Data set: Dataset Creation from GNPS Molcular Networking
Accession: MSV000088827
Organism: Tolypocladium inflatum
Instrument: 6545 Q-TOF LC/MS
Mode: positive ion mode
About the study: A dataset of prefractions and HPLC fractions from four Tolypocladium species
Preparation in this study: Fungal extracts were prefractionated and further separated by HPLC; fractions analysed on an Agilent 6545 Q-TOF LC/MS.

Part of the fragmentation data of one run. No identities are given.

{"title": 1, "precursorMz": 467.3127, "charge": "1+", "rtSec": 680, "m_z": [225.0137,57.0705,55.0191,305.1320,145.1012], "h": [100,65,45,21,4]}

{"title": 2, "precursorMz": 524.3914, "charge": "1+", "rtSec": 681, "m_z": [524.3926,437.3241,438.3269,421.3296,89.0579,439.3278,422.3314,87.0427,86.0953,283.2025,465.3228,474.1921,437.7306,296.2021], "h": [100,58,29,11,8,7,4,4,4,3,2,2,2,2]}

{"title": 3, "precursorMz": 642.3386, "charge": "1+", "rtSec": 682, "m_z": [642.3387,102.0682,524.8337,418.7316,223.1508,229.1711,627.4637,133.0844,354.7087,564.3672,432.2166,552.2825,250.1566,562.2495], "h": [100,17,15,13,11,11,9,9,9,8,4,3,3,3]}

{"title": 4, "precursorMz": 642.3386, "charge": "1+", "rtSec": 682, "m_z": [642.3450,211.1427,281.1644,485.2417,253.1042,133.0867,636.8578,465.3607,360.2344,411.2311,624.3300,626.3386,169.0992,118.1240], "h": [100,99,59,52,41,38,29,26,23,21,19,18,18,17]}

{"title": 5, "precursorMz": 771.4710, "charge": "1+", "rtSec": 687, "m_z": [771.4702,638.3383,695.8322,196.1059,679.6223,427.2247,558.2857,654.3538,305.2339,693.4729,608.3380,738.4058,673.5119,555.2946], "h": [100,31,19,17,17,15,14,12,11,9,8,8,8,7]}

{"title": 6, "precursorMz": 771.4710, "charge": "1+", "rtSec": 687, "m_z": [58.0643,342.1789,240.0980,243.1158,104.1050,325.1508,300.1749,410.2027,442.2368,329.2219,537.2696,324.1654,570.3034,182.1246], "h": [100,73,48,46,39,36,32,31,27,26,23,20,18,18]}

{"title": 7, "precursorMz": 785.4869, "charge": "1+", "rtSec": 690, "m_z": [785.4886,717.4400,717.9409,427.2303,240.0986,555.2889,668.3731,651.3449,382.2148,410.2032,717.5558,718.4413,169.1000,58.0649], "h": [100,26,21,17,12,12,11,11,9,7,6,5,5,5]}

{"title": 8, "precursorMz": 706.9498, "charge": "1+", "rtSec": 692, "m_z": [587.3549,587.8568,586.8595,240.1966,212.2013,231.2080,241.1993,495.2949,58.0644,587.4189,462.2838,251.1087,341.2532,70.0646], "h": [100,27,20,15,15,12,11,10,10,9,8,8,8,8]}

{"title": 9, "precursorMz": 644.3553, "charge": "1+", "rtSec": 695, "m_z": [271.1146,644.3531,272.1181,141.0513,626.3464,627.3480,135.0394], "h": [100,19,16,6,5,2,2]}

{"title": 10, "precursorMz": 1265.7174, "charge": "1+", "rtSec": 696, "m_z": [644.3557,645.3594,1265.7218,646.3626], "h": [100,39,16,8]}

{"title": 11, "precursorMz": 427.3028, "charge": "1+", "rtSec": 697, "m_z": [89.0582,157.1327,316.8060,188.9987,196.0770,189.0464,174.1302,101.0703,427.3033,73.0324,300.1637], "h": [100,56,31,23,21,19,13,12,12,8,8]}

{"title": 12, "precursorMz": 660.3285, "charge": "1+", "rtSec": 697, "m_z": [660.3279,238.1809,58.0658,86.0961,532.3359,210.1853,213.1487,541.8431,257.1202,361.7147,119.1227,426.2499,297.2002,231.2058], "h": [100,16,16,9,6,6,6,5,5,5,5,4,4,4]}

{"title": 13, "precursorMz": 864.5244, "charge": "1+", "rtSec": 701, "m_z": [89.0594,133.0872,391.0388,263.1616,225.1314,633.6455,90.0614,330.9594,71.0477,105.0714,177.1106,313.1790,809.5095,174.1256], "h": [100,48,35,24,20,19,18,18,16,14,14,13,12,12]}

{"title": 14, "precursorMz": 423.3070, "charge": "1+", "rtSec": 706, "m_z": [423.3091,59.0626,84.0456,133.0882,183.1492,379.1463,365.3451,99.1176,331.2170,90.0641,381.1890,198.1855,379.9310,224.0502], "h": [100,35,33,28,28,26,24,20,19,16,15,14,10,7]}

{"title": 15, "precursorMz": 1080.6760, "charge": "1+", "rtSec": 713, "m_z": [1080.6781,963.5482,722.4195,850.4802,682.9095,324.2289,637.3630,1062.6991,844.9125,651.3447,535.6447,583.3381,838.8511,605.3603], "h": [100,4,3,3,3,2,1,1,1,1,1,1,1,1]}

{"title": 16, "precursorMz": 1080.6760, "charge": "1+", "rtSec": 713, "m_z": [1080.6769,722.4250,637.3677,851.4803,963.5658,964.5679,850.4767,723.4251,638.3734,552.3163,1063.6598,555.2855,427.2256,214.1181], "h": [100,63,47,41,38,34,34,24,22,20,15,13,12,11]}

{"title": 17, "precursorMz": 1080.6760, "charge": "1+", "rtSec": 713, "m_z": [58.0662,552.3169,637.3702,424.2578,638.3733,299.1715,296.1986,211.1422,441.2828,535.2851,639.3765,214.1199,425.2562,257.1264], "h": [100,88,87,86,81,73,69,68,57,56,51,49,41,38]}

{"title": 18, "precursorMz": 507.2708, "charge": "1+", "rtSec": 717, "m_z": [507.2731,64.9774,361.7993,161.0597,337.1781,359.1793,423.3241,379.2712,462.2861,446.7137,447.0005], "h": [100,3,3,3,3,2,2,1,1,1,1]}

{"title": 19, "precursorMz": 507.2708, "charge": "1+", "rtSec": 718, "m_z": [507.2714,445.2151,295.2041,185.0935,424.1991,429.1747,237.0873,312.1169,270.2790,240.8848,162.0934,164.9215,491.0906], "h": [100,41,30,30,27,20,20,19,14,12,11,10,5]}

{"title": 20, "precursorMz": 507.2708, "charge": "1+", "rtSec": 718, "m_z": [95.0856,185.0406,276.7890,357.2209,174.1259,361.1793,95.1136], "h": [100,43,33,30,20,17,4]}

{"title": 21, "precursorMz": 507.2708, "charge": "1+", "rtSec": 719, "m_z": [507.2708,89.0585,430.7224,391.1871,429.1712,353.2628,133.0868,359.1783,176.0700,109.0978,467.3046,87.0425,360.1818,327.1939], "h": [100,16,13,11,10,9,8,8,8,6,5,5,4,4]}

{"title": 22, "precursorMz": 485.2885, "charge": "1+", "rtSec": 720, "m_z": [91.0537,104.0610,133.1000,92.0577,142.9364,105.0705,83.0826,70.0644,328.9803,145.0460,157.0984], "h": [100,37,35,34,27,24,23,22,19,18,11]}

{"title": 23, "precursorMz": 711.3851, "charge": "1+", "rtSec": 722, "m_z": [711.3866,172.1396,72.0815,171.1364,89.0601,509.8936,580.3937,177.1106,319.2259,580.3570,131.0720,231.2069,679.1705,593.8746], "h": [100,5,4,2,2,2,2,2,1,1,1,1,1,1]}

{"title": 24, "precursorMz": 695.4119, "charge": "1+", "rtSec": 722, "m_z": [695.4142,597.4852,173.1513,64.9771,588.4124,558.3434,599.4985,240.1966,359.2667,503.3031,133.0863,587.3860,410.2034,175.0998], "h": [100,2,2,2,2,2,1,1,1,1,1,1,1,1]}

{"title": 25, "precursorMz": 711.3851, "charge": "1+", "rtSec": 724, "m_z": [711.3867,316.0037,594.8683,594.3623,191.1261,226.2138,692.4055,495.2250,395.0776,191.0890,231.2029,593.8593,661.3313,459.8155], "h": [100,21,21,13,12,11,9,9,8,8,7,7,6,5]}

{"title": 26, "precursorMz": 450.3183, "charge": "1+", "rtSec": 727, "m_z": [450.3172,360.3227,303.0138,362.3351,435.0893,393.1609,435.3646,375.1260,336.3249,323.1115,359.3120,361.7925,361.3265,404.3109], "h": [100,29,16,11,10,9,8,6,5,4,4,4,4,4]}

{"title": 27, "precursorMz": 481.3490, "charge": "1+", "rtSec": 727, "m_z": [481.3505,353.2136,443.7945,60.0535,329.1138,59.0482,85.1018,370.2225,270.2722,443.1939,395.8870,425.3378,453.8281,354.7480], "h": [100,25,14,13,12,12,11,11,10,9,7,7,4,4]}

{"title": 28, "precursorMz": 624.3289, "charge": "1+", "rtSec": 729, "m_z": [135.0417,123.0417,233.0672,270.2815,115.0882,213.1389,253.1038,569.3192,465.0598,89.0599,432.9478,304.1318,204.0868,624.3325], "h": [100,72,53,49,42,34,30,29,29,28,24,21,12,11]}

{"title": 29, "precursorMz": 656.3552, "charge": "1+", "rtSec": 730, "m_z": [656.3498,134.0871,482.2829,279.8148,599.0402,57.0709,153.0467,602.2618,597.3731,193.1570,285.2764,177.1132,279.8440,597.4144], "h": [100,37,25,25,23,21,19,18,17,15,13,12,10,10]}

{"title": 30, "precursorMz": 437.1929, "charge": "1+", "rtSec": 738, "m_z": [70.0643,264.1268,437.1976,234.0101,209.0767,186.0485,59.0697,81.0739,84.0451], "h": [100,79,74,74,55,38,35,30,18]}

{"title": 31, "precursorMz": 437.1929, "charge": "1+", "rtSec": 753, "m_z": [437.1958,124.0814,58.0654,367.3800,198.9887,353.1859,268.2652,180.9795,133.0841,89.0619,292.1771,295.1180,103.0402,185.1191], "h": [100,12,12,9,9,9,8,8,8,8,7,7,6,6]}

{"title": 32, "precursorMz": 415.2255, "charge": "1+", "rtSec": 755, "m_z": [295.1953,119.0860,296.1982,369.2306,370.2336,131.0006,178.0182,120.0895,74.0316,345.2363], "h": [100,68,14,8,6,4,2,2,2,2]}

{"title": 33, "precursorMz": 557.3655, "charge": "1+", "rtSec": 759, "m_z": [557.3666,70.0662,431.2655,413.2503,58.0655,368.3330,178.0344,334.2180,273.0400,382.2130,295.1904,484.0769,84.0451,211.1422], "h": [100,5,5,3,3,2,2,2,2,2,2,1,1,1]}

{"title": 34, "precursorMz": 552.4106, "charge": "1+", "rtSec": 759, "m_z": [171.1387,57.0707,172.1421,73.0284], "h": [100,38,15,5]}

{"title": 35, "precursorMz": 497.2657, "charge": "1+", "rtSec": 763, "m_z": [89.0600,57.0707,85.1026,255.2296,58.0723,242.9557,84.0798,497.2697,131.0863], "h": [100,90,86,78,50,33,19,10,3]}

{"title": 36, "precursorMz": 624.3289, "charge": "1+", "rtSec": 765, "m_z": [624.3301,123.0422,136.0445,135.0430,57.0350,448.2215,356.1559,141.1137,235.0952,232.1071,496.1929,296.8657,77.0602,610.3776], "h": [100,8,4,4,3,3,3,2,2,1,1,1,1,1]}

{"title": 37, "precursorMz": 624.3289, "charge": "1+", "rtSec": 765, "m_z": [135.0422,624.3259,123.0421,303.1215,449.2287,290.1100,289.1650,89.0600,430.2113,569.3127,607.3241,332.1541,295.1944,136.0443], "h": [100,54,19,13,9,9,9,8,7,7,6,6,5,5]}

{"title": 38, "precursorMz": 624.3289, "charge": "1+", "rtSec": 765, "m_z": [304.1265,135.0405,86.0959,594.2847,386.9638,452.1795,290.1104,506.2678,270.2735,395.3545,57.0688,107.0464,569.3163,367.1533], "h": [100,90,75,48,25,23,23,21,21,20,18,14,13,12]}

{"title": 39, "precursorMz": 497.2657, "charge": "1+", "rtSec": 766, "m_z": [57.0713,95.0836,71.0860,264.8597,144.0881,197.1001,74.0309,326.0796,191.1690], "h": [100,43,34,33,18,11,6,4,3]}

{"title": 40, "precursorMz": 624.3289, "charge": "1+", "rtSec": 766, "m_z": [135.0408,624.3283,123.0410,136.0437,221.0779,253.1015,303.1180,255.1012,304.1245,341.1384,73.0266,507.2679,108.0482,107.0483], "h": [100,75,52,18,14,9,7,6,6,5,5,5,5,5]}

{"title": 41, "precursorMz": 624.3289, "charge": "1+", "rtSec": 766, "m_z": [135.0397,107.0462,123.0426,172.0467,303.1202,72.0819,235.1354,290.1079,221.0739,124.0658,624.3317,121.0982,291.1112,73.0642], "h": [100,94,83,66,66,43,38,37,35,31,30,27,26,24]}

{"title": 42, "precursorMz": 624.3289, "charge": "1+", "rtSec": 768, "m_z": [624.3320,135.0426,123.0418,506.2661,136.0450,89.0592,607.3229,133.0844,606.3190,253.1042,415.2518,609.3270,59.0484], "h": [100,12,4,2,2,1,1,1,1,1,1,1,1]}

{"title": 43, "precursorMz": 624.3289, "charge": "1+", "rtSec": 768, "m_z": [135.0418,624.3315,123.0420,136.0459,107.0465,303.1191,255.0972,607.3179,507.2701,253.1027,606.3204,124.0459,172.0471,221.0773], "h": [100,50,46,11,10,8,7,5,5,5,4,4,4,4]}

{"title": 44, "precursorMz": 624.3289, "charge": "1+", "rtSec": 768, "m_z": [135.0408,123.0418,290.1111,107.0474,93.0688,69.0695,304.1216,198.0582,83.0868,270.0023,299.3165,250.1599,576.2706,172.0467], "h": [100,88,77,44,30,30,30,29,28,27,25,22,19,17]}

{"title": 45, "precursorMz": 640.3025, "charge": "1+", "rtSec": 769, "m_z": [640.3048,608.4078,427.2338,73.0287,149.0592,177.1111,627.4703,335.2039,553.4290,610.3630,239.1198,506.7359,624.4419,438.2419], "h": [100,8,5,4,4,3,2,2,2,2,2,1,1,1]}

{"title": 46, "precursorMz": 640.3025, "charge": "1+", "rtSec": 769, "m_z": [139.0555,87.0457,410.2109,610.3479,561.2496,138.0518,622.3472,467.2457,240.2344,395.2109,367.1942,312.2953,454.2371,117.0912], "h": [100,71,58,46,44,42,41,40,36,25,25,24,19,17]}

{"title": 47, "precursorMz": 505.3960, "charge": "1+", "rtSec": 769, "m_z": [57.0705,171.1385,73.0291,72.0443,57.0342,101.0588,129.0912], "h": [100,32,19,6,3,3,2]}

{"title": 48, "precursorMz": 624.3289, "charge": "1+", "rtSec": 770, "m_z": [624.3295,135.0432,123.0422,107.0469,55.0542,442.2317,311.2948,609.3367,81.0692,507.2774,342.1285,131.1302,207.0986,304.1262], "h": [100,78,69,63,31,29,18,18,17,15,15,14,13,13]}

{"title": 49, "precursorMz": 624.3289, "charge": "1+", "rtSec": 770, "m_z": [135.0423,89.0606,328.2049,123.0430,285.1833,132.0903,146.1159,507.2765,569.3176,473.1950,126.9464,69.0357,95.0837,117.0946], "h": [100,98,71,70,51,50,46,43,39,37,36,36,24,6]}

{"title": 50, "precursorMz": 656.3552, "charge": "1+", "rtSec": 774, "m_z": [656.3568,285.1309,624.3322,625.3322,620.7820,640.3678,298.3072,589.0114,522.1469,596.3285,531.8380,89.0596,530.0768,407.3006], "h": [100,33,21,14,14,11,10,6,6,5,5,5,4,4]}

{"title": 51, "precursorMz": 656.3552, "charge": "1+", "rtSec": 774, "m_z": [285.1318,155.0681,640.3577,624.3302,253.1069,135.0436,641.3662,286.1357,89.0593,86.0969], "h": [100,11,8,7,4,3,2,2,2,2]}

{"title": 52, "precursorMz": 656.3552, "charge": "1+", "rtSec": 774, "m_z": [285.1310,286.1335,89.0611,69.0696,390.1839,163.1319,107.0456,610.3104,73.0301,128.0694,86.0969,71.0864,268.9948,155.0662], "h": [100,11,10,10,10,9,9,9,8,8,7,6,5,5]}

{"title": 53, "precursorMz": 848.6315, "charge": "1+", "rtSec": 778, "m_z": [89.0582,85.0998,57.0691,184.0711,133.0826,87.0405,91.0736,179.1046,107.0689,73.0619,71.0843,110.0964,177.1090,58.0723], "h": [100,53,41,37,25,23,22,21,20,19,17,15,13,11]}

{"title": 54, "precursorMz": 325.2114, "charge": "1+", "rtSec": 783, "m_z": [325.2114,281.2298,241.1172,284.1686,278.1900,146.0852,253.1902,187.0682,283.2037,241.1327,89.0585,187.1451,269.1642,55.0535], "h": [100,33,25,23,19,16,16,15,13,13,10,10,9,8]}

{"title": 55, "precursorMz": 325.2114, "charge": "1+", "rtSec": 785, "m_z": [165.0684,129.0677,62.0600,79.0532,166.0369,70.0643,56.0478,184.0853,69.0706,53.0376,169.0990,267.0993,144.0934,67.0524], "h": [100,78,71,60,58,53,46,41,40,38,38,26,23,19]}

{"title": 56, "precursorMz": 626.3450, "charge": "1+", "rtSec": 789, "m_z": [626.3469,133.0853,89.0589,390.9661,90.9757,127.1460,135.0383,211.0964,451.3027,540.2632,415.1435,254.1091,484.2320,270.2775], "h": [100,58,43,30,26,24,20,14,14,14,10,9,7,7]}

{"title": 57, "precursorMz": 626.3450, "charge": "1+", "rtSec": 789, "m_z": [57.0693,80.9505,395.1519,215.1036,89.0583,155.1556,70.0632,219.0653,570.7745], "h": [100,70,49,48,45,36,23,16,3]}

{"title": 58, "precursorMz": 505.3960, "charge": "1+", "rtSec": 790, "m_z": [72.0440,73.0268,57.0713,187.1480,382.2026], "h": [100,26,12,6,6]}

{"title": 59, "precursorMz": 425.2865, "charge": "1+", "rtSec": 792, "m_z": [425.2897,198.1358,95.0874,161.1179,308.1152,276.0680,236.2111,301.1002,189.1282,271.2046,319.2103,334.2032,324.3277,409.3102], "h": [100,11,9,8,7,7,6,5,5,4,4,4,4,4]}

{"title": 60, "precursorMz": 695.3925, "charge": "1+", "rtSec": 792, "m_z": [133.0880,131.0675,89.0596,57.0715,171.0565,631.3632,343.1684,347.2490,175.1308,511.3273,99.1160,577.5155,446.3091,392.3549], "h": [100,59,52,40,38,36,30,29,26,21,19,19,17,16]}

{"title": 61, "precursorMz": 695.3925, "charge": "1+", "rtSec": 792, "m_z": [57.0705,321.1572,208.1497,215.1647,436.4132,437.3772,142.9480,298.3130,72.0798,687.4490,73.0669,146.1038], "h": [100,57,47,34,27,27,26,19,11,10,7,4]}

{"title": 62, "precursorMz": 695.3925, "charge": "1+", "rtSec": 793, "m_z": [695.3855,89.0612,57.0717,371.2878,103.0377,85.1005,133.0845,394.2138,403.2097,398.8601,634.4600,86.0970,418.2089,586.2487], "h": [100,87,79,62,50,49,35,34,32,29,27,25,18,15]}

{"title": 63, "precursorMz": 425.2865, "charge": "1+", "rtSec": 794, "m_z": [425.2896,409.3118,55.0550,352.9324,85.0675,233.1137,309.2114,320.2084,69.0702,409.2045,283.1730,90.9776,322.1981,295.2054], "h": [100,23,14,12,11,11,10,9,9,8,8,6,5,4]}

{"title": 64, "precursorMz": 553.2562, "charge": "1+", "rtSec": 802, "m_z": [57.0696,146.0893,84.0434,296.2257,181.0999,131.0078,330.7852,382.1777,155.9252,288.8730,357.1267,159.0624,473.1953,146.1146], "h": [100,90,86,71,70,55,43,43,31,24,16,15,9,4]}

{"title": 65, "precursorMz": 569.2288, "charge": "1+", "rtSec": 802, "m_z": [569.2249,57.0691,175.1308,71.0833,200.1402,118.1227,524.2269,353.2678,235.0821,226.0808,265.1591,383.2456,460.0218,264.3110], "h": [100,16,12,9,9,8,7,5,5,4,3,3,3,2]}

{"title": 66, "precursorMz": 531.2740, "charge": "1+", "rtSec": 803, "m_z": [119.0858,133.0648,120.0890,91.0542], "h": [100,11,10,4]}

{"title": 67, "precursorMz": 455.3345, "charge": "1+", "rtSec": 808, "m_z": [455.3346,161.1315,240.1786,213.2396,399.1646,293.1900,212.1035,119.0839,415.1512,84.0089,331.1540,426.3128,359.1966], "h": [100,13,13,10,8,8,8,7,6,6,3,2,2]}

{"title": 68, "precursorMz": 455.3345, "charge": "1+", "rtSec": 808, "m_z": [211.1488,186.1001,69.0717,107.0846,133.1033,55.0550,272.1019,101.0562,139.1101,412.2881,227.2007], "h": [100,77,61,50,49,39,36,33,29,19,12]}

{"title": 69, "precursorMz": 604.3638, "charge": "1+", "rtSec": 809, "m_z": [198.1279,199.1311,69.0703,130.0666,182.0965,183.1024,71.0140,85.0283,55.0543,168.0810,246.1281,144.0824,200.1349,167.0722], "h": [100,23,11,10,10,6,5,5,5,3,3,3,2,2]}

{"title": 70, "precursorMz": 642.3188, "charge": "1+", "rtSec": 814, "m_z": [642.3209,146.0956,599.0723,523.8216,133.0835,138.0522,515.3478,459.2785,627.4697,475.2484,608.3805,146.1282,583.2061], "h": [100,21,10,7,5,5,4,4,3,2,2,1,1]}

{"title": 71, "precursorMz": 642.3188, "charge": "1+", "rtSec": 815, "m_z": [335.1819,87.0438,184.0725,178.9807,563.2483,89.0590,377.3454,236.0933,133.9792,377.2983,585.2549,143.1027,237.0620,146.9784], "h": [100,65,62,62,59,53,52,47,46,32,25,18,18,16]}

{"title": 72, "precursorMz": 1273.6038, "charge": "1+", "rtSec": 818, "m_z": [637.3067,1273.6057,638.3108,581.2505,639.3133,297.3089], "h": [100,51,28,5,4,3]}

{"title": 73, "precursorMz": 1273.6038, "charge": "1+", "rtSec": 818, "m_z": [581.2440,582.2480,637.3071,525.1805,638.3115,393.0854,583.2499,526.1823,64.9787,639.3129,83.0511], "h": [100,32,30,16,13,10,5,5,2,2,2]}

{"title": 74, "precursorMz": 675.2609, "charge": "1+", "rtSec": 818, "m_z": [675.2626,637.3020,70.0643,559.3466,638.3175,550.8288,558.8377,241.1973,381.2499,661.4661,71.0835,354.2191,581.2441,231.2064], "h": [100,8,4,3,3,3,3,3,3,2,2,2,1,1]}

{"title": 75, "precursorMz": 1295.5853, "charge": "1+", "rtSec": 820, "m_z": [1295.5906,659.2893,660.2883,977.9451,662.2256,661.1440,659.2065], "h": [100,91,57,14,12,10,7]}

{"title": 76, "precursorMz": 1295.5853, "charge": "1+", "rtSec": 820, "m_z": [659.2881,660.2947,661.2878,701.2728,978.8491,1193.8743,901.4219,660.6270,662.3062], "h": [100,36,11,6,5,4,4,3,2]}

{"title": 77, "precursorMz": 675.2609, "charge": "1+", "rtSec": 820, "m_z": [675.2633,169.0513,471.3639,611.4954,511.4549,552.7657,277.1790,637.3145,590.2941,95.0465,580.3474,548.3209,516.9423,147.1176], "h": [100,34,32,29,27,16,14,13,12,8,8,8,5,3]}

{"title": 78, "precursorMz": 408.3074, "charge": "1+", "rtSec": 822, "m_z": [81.0185,250.1771,69.0698,150.0883,126.0903,136.0748,199.1510,171.0814,112.0764,178.1196,164.1052,127.0940,246.1925,151.0957], "h": [100,44,24,20,18,17,15,15,15,15,14,12,12,9]}

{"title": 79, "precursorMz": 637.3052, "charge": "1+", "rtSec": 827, "m_z": [581.2445,637.3105,582.2438,125.0832,147.1171,469.1176,118.0938,372.2394,255.0616,257.2482,262.1591,366.8546,609.3558,393.0887], "h": [100,78,36,32,22,19,19,16,15,14,13,13,11,11]}

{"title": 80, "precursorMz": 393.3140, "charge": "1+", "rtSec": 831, "m_z": [313.1694,170.9970,109.1019,393.3154,141.9578,314.1686,185.0080,81.0704,158.9942,213.1289,213.0406,121.0988,175.1120,173.0086], "h": [100,74,53,53,51,49,47,47,46,41,40,37,37,37]}

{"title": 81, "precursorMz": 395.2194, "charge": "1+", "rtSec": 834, "m_z": [313.1672,314.1758,160.9896,269.1047,184.0191,229.0724,119.0847,170.9944,315.1652,309.9976,120.0032,213.0383,109.0987,167.0362], "h": [100,54,48,48,41,38,38,35,34,30,29,27,27,26]}

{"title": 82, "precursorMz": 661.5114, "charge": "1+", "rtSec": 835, "m_z": [403.2926,661.5129,404.2964,89.0619,284.1412,610.3347,492.3709,519.3418,184.0766,421.2971,215.1299,495.2709,644.4871,281.2070], "h": [100,37,34,18,12,10,8,8,6,6,6,5,5,4]}

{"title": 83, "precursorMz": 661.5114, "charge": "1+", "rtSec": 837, "m_z": [661.5131,89.0595,403.2982,405.3034,352.3192,73.0655,99.0433,251.1479,437.1939,643.4458,637.3247,583.2975,626.9030], "h": [100,17,10,6,5,5,4,4,3,2,2,2,1]}

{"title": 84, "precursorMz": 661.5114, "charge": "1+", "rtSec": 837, "m_z": [403.2927,661.5129,129.0553,404.2991,96.0067,291.2841,352.0948,627.3459,121.0666,543.2330,371.2526,136.0588,496.2632,290.1811], "h": [100,67,18,17,15,8,8,8,7,6,6,5,5,4]}

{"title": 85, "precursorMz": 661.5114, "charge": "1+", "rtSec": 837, "m_z": [403.2929,386.7362,404.2932,526.2845,319.0730,543.2429,445.3390,439.2017,81.0685,253.1064,146.9997,136.0364,184.0676,544.2425], "h": [100,80,75,68,67,66,54,44,29,27,25,19,18,8]}

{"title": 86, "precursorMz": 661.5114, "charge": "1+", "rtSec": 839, "m_z": [661.5165,89.0604,549.8286,403.2887,321.2447,638.0042,133.0846,598.8361,309.1857,645.4708,220.1767,404.2916,223.1532,646.1121], "h": [100,44,16,16,12,11,8,6,6,5,5,3,3,3]}

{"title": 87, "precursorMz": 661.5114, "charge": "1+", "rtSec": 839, "m_z": [403.2935,661.5134,136.0351,404.2989,405.2999,89.0591,239.0068,353.2264,303.1844,59.0482,153.0646,125.0613,85.0994,562.0203], "h": [100,29,24,23,22,13,12,10,8,7,6,5,5,3]}

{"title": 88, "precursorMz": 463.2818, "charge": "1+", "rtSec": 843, "m_z": [463.2813,355.2250,356.2233,71.0864,174.1295,131.0470,287.1290,150.0998,238.1644,147.0839,225.1120,341.3042,89.0606,181.1608], "h": [100,17,3,2,2,2,2,2,1,1,1,1,1,1]}

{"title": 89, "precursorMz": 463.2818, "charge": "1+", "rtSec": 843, "m_z": [324.2665,57.0707,119.9522,353.3133,170.0978,201.1940,139.0009,160.0831], "h": [100,71,43,40,33,31,30,5]}

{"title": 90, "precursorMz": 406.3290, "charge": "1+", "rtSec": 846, "m_z": [360.3214,406.3290,81.0182,361.3299,195.1250,146.0950,165.1117,250.1794,282.2285,122.0568,192.9728,327.2262,269.1572,221.1773], "h": [100,75,26,23,20,17,17,16,14,14,12,11,10,10]}

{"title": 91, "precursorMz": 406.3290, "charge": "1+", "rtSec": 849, "m_z": [360.3222,406.3316,361.3288,89.0590,81.0189,250.1755,249.0856,135.1152,339.2652,69.0682,327.1798,191.1062,122.0569,362.3265], "h": [100,84,26,19,19,17,17,11,10,10,10,9,9,9]}
